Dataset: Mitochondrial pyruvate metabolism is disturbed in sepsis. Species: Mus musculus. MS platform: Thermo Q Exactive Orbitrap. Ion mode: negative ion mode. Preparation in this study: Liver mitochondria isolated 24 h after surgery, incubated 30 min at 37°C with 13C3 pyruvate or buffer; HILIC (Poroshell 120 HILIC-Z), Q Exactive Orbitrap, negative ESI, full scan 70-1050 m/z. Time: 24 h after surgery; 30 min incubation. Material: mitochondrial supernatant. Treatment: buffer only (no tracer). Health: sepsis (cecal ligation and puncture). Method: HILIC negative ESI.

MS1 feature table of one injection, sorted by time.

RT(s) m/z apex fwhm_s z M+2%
47 208.950 7.0e6 5 - -
47 157.016 1.2e6 3 - -
47 89.926 9.7e5 6 - -
47 101.061 9.3e5 15 - -
47 158.008 7.8e5 4 - -
47 233.867 6.9e6 5 - -
47 177.968 5.4e6 12 - -
47 232.869 3.7e6 5 - -
47 220.960 2.7e6 14 - -
47 396.810 3.1e5 2 - -
47 292.889 2.9e5 2 - -
49 271.939 3.5e6 16 1 4
49 125.024 1.2e6 8 - -
50 434.883 3.2e5 11 - -
52 257.924 4.9e5 14 - -
52 235.979 4.9e5 4 - -
55 72.009 6.5e5 25 - -
57 115.921 9.7e6 5 - -
57 113.024 1.9e6 50 - -
57 177.040 6.4e5 54 - -
58 184.136 7.1e5 2 - -
60 412.966 3.5e5 12 - -
60 413.963 3.0e5 12 - -
61 115.040 1.2e6 56 - -
61 472.988 3.6e5 12 - -
62 115.921 1.0e7 5 - -
62 283.009 3.6e5 11 - -
62 237.004 2.0e6 10 1 -
62 303.960 8.0e5 44 - -
63 297.025 2.1e6 11 1 -
63 122.025 1.6e6 48 1 -
63 112.986 5.5e5 14 - -
63 127.001 2.8e6 9 1 -
63 166.072 1.3e6 7 1 -
63 399.978 7.2e5 7 1 -
63 219.991 5.5e5 6 - -
63 353.941 4.4e5 34 - -
64 115.921 9.7e6 4 - -
64 223.019 1.3e6 7 - -
64 398.980 5.5e5 7 - -
64 305.022 5.1e5 5 - -
64 236.007 4.0e5 8 - -
64 314.977 3.0e5 25 - -
65 266.138 1.1e6 6 1 -
65 140.121 8.1e5 8 - -
65 115.921 9.9e6 18 - -
65 184.136 6.8e6 8 1 -
65 183.130 9.1e5 8 - -
65 207.051 3.1e5 48 - -
66 299.005 5.1e5 9 - -
66 232.999 4.6e5 12 - -
68 202.987 6.1e5 28 - -
68 217.002 5.3e6 29 1 1
69 393.961 4.3e5 25 - -
76 141.017 1.1e7 4 - -
77 235.979 3.6e5 8 - -
80 411.934 6.5e5 27 - -
81 249.977 3.1e6 29 1 -
81 184.136 2.3e6 5 - -
81 235.977 2.1e6 43 - -
81 207.967 1.5e6 27 - -
81 201.025 1.0e6 30 1 18
81 291.987 9.3e5 28 - -
81 369.923 8.3e5 27 - -
81 268.941 5.4e5 20 - -
81 302.232 4.4e5 44 - -
81 410.936 4.0e5 26 - -
81 412.932 3.6e5 28 - -
81 447.901 3.3e5 26 - -
81 270.941 3.1e5 26 - -
81 233.978 3.1e5 22 - -
85 115.921 6.2e6 3 - -
86 158.939 8.1e6 9 - -
87 155.002 2.6e6 46 - -
87 119.035 1.5e6 48 - -
88 115.921 7.0e6 7 - -
90 316.115 4.6e5 4 - -
90 214.048 3.7e5 4 - -
90 186.100 4.4e6 2 1 4
92 186.100 7.2e6 2 1 2
92 246.120 4.1e6 4 1 3
92 222.076 1.9e6 4 - -
92 232.105 1.3e6 4 1 -
92 124.066 1.2e6 4 - -
92 185.093 1.0e6 4 - -
92 249.095 9.3e5 4 - -
92 177.965 7.9e5 4 - -
92 303.037 6.2e5 4 - -
92 224.073 5.9e5 4 - -
92 117.049 5.7e5 4 - -
92 167.083 4.5e5 4 - -
92 93.049 3.3e5 4 - -
92 92.043 3.2e5 4 - -
92 302.039 3.0e5 4 - -
92 241.004 2.9e5 4 - -
93 94.030 1.2e6 49 - -
94 469.117 4.5e5 3 - -
94 540.050 2.9e5 2 - -
95 458.046 4.2e6 13 - -
95 483.132 3.4e6 3 1 -
95 457.049 2.7e6 3 - -
95 517.071 1.3e6 3 1 35
95 423.110 5.4e5 3 - -
95 397.027 4.3e5 3 - -
95 454.041 3.3e5 8 - -
95 739.143 2.6e6 9 - -
95 765.226 2.2e6 13 1 9
95 741.141 1.2e6 9 - -
96 75.916 1.1e7 2 - -
96 75.916 5.1e6 2 - -
96 429.124 2.4e6 7 1 4
96 89.024 1.2e6 2 - -
96 443.139 1.1e6 6 - -
96 89.024 1.0e6 3 - -
96 85.029 4.9e5 3 - -
96 415.108 1.8e6 6 1 5
96 719.200 1.6e6 8 1 33
96 729.229 1.5e6 7 1 11
96 119.035 1.3e6 2 - -
96 431.139 1.2e6 7 1 -
96 736.134 5.2e5 7 - -
96 399.113 3.7e5 5 - -
96 563.183 3.1e5 8 - -
96 845.274 3.0e5 6 - -
97 76.028 4.6e6 3 - -
97 433.119 3.1e6 5 1 -
97 76.027 2.8e6 3 - -
97 82.586 9.3e5 5 - -
97 684.197 7.5e5 5 - -
97 500.234 6.7e5 11 - -
97 76.139 6.2e5 5 - -
97 100.284 6.1e5 6 - -
97 170.809 5.3e5 4 - -
97 459.134 5.0e5 5 - -
97 82.585 4.5e5 4 - -
97 402.126 4.5e5 4 - -
97 742.144 4.3e5 9 - -
97 85.279 3.6e5 7 - -
97 71.013 3.2e5 3 - -
97 71.013 3.1e5 9 - -
97 430.119 3.1e5 5 - -
97 413.128 3.0e5 6 - -
97 113.930 3.0e5 4 - -
97 417.123 5.6e6 6 1 3
97 388.108 1.4e6 7 - -
97 445.155 1.3e6 7 1 -
97 445.119 5.9e5 6 - -
97 681.208 5.5e5 4 - -
97 384.113 4.8e5 7 - -
97 463.129 4.1e5 5 - -
98 76.028 2.8e6 5 - -
98 119.035 1.4e6 3 - -
98 435.090 4.4e5 6 - -
99 740.141 3.8e6 9 - -
99 683.200 1.2e6 6 1 -
99 464.140 8.1e5 7 - -
99 432.134 4.3e5 6 - -
99 475.039 3.4e5 6 - -
99 455.100 3.0e5 13 - -
99 461.041 3.0e5 11 - -
99 398.025 7.4e5 12 1 -
99 431.023 3.7e5 18 - -
100 441.124 5.4e5 9 1 -
100 825.246 4.1e5 7 - -
100 75.916 7.2e6 2 - -
100 234.975 5.5e6 3 - -
100 156.012 2.2e6 299 1 -
100 156.103 2.1e6 9 - -
101 113.024 1.5e6 5 - -
101 121.029 1.4e6 5 - -
101 459.043 5.4e6 14 1 -
101 130.944 5.2e6 3 - -
101 116.921 1.4e6 3 - -
101 132.923 1.4e6 3 - -
101 71.014 4.2e5 11 - -
102 892.293 5.6e6 9 1 11
102 395.171 1.1e6 9 1 -
102 79.957 4.0e5 3 - -
103 235.973 1.1e7 3 - -
103 246.120 4.5e5 10 - -
103 221.957 4.0e5 4 - -
103 234.975 7.2e6 3 - -
103 471.065 1.1e6 9 1 -
103 186.100 7.6e5 11 - -
103 423.110 5.3e5 15 1 -
103 128.950 5.0e5 12 - -
104 130.944 9.0e6 9 1 4
104 158.939 3.0e6 22 - -
104 116.921 2.3e6 9 1 -
104 132.923 2.2e6 9 - -
104 131.944 1.2e6 10 - -
104 401.143 1.1e6 7 - -
104 101.934 6.9e5 9 - -
104 117.919 5.4e5 10 - -
104 159.939 5.4e5 16 - -
104 644.349 3.9e5 5 - -
104 401.149 3.9e5 13 - -
104 100.934 6.0e6 10 - -
104 302.232 2.3e6 4 1 -
104 99.926 1.7e6 14 - -
